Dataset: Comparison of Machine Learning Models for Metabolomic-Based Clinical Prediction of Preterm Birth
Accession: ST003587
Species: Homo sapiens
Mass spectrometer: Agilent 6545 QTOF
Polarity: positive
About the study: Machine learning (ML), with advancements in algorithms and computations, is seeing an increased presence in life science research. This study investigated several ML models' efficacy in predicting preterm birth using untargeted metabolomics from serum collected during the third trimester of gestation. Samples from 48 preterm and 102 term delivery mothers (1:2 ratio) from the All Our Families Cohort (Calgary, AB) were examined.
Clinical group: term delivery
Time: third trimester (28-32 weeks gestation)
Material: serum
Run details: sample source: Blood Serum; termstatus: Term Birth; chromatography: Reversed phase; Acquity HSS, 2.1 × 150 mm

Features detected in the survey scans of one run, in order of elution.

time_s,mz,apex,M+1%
430,205.119,2.0e3,-
430,537.301,1.8e3,34
430,411.746,1.7e3,28
430,145.065,1.3e3,-
430,398.108,8.3e2,-
430,799.500,1.1e3,39
431,158.153,1.6e3,-
431,376.126,1.1e3,-
431,238.104,1.0e3,-
431,243.090,8.8e2,-
431,320.182,3.5e3,17
431,329.102,3.0e3,16
431,169.594,1.4e3,-
431,284.960,8.4e2,-
431,143.107,8.2e2,-
431,615.307,5.0e3,23
431,171.101,4.2e3,12
431,359.136,4.0e3,16
431,125.096,3.3e3,-
431,602.273,3.2e3,-
431,609.290,3.1e3,24
431,328.095,2.8e3,-
431,603.279,2.7e3,23
431,292.211,1.6e3,-
431,185.569,1.4e3,-
431,575.278,1.2e3,-
431,203.093,1.2e3,-
431,369.122,9.8e2,-
432,239.163,6.8e3,16
432,301.198,4.9e3,15
432,889.485,3.1e3,35
432,221.153,2.5e3,-
432,209.048,1.4e3,-
432,843.526,8.3e2,45
432,381.118,8.2e2,-
432,382.143,3.4e3,15
432,107.085,1.1e3,-
432,499.296,2.1e3,-
432,373.218,1.5e3,-
432,477.785,1.2e3,-
432,300.197,8.2e2,-
433,521.317,1.6e3,-
433,285.166,8.9e2,-
433,626.351,1.4e3,38
433,648.333,9.0e2,-
433,324.213,1.0e3,-
433,568.195,1.0e3,-
433,569.201,8.5e2,-
434,553.231,6.6e3,22
434,138.549,6.0e3,-
434,260.080,4.6e3,29
434,325.058,1.5e3,-
434,466.314,4.0e3,23
434,488.297,4.0e3,24
434,353.192,2.4e3,-
434,130.533,2.1e3,-
434,118.035,1.6e3,-
434,793.329,1.2e3,45
434,499.798,1.0e3,39
434,430.293,9.9e2,-
434,412.283,9.7e2,-
434,241.106,3.5e3,11
434,330.263,2.7e3,19
434,519.152,1.5e3,27
434,279.053,1.5e3,-
434,543.323,1.3e3,-
434,380.129,1.0e3,43
434,235.063,9.9e2,-
434,110.020,9.7e2,-
434,320.079,9.1e2,-
434,139.050,8.7e2,-
435,339.176,2.6e3,18
435,525.169,2.3e3,24
435,386.194,2.1e3,43
435,391.207,1.8e3,27
435,441.207,1.1e3,-
435,313.159,9.3e2,-
435,369.155,3.7e3,38
435,369.186,1.3e3,-
435,497.204,4.4e3,18
435,512.169,1.4e3,49
435,737.303,9.2e2,-
436,235.130,5.5e3,-
436,309.166,4.4e3,16
436,217.120,2.2e3,13
436,369.223,8.5e2,-
436,227.112,8.3e2,-
436,347.208,6.7e3,34
436,345.223,6.2e3,15
436,219.159,5.9e3,11
436,241.140,4.8e3,11
436,313.096,1.8e3,18
436,375.220,1.7e3,42
436,531.282,1.7e3,26
436,109.101,1.3e3,-
436,170.083,1.0e3,-
436,230.143,9.3e2,34
436,270.167,8.9e2,-
436,131.001,5.0e3,-
436,127.112,4.5e3,8
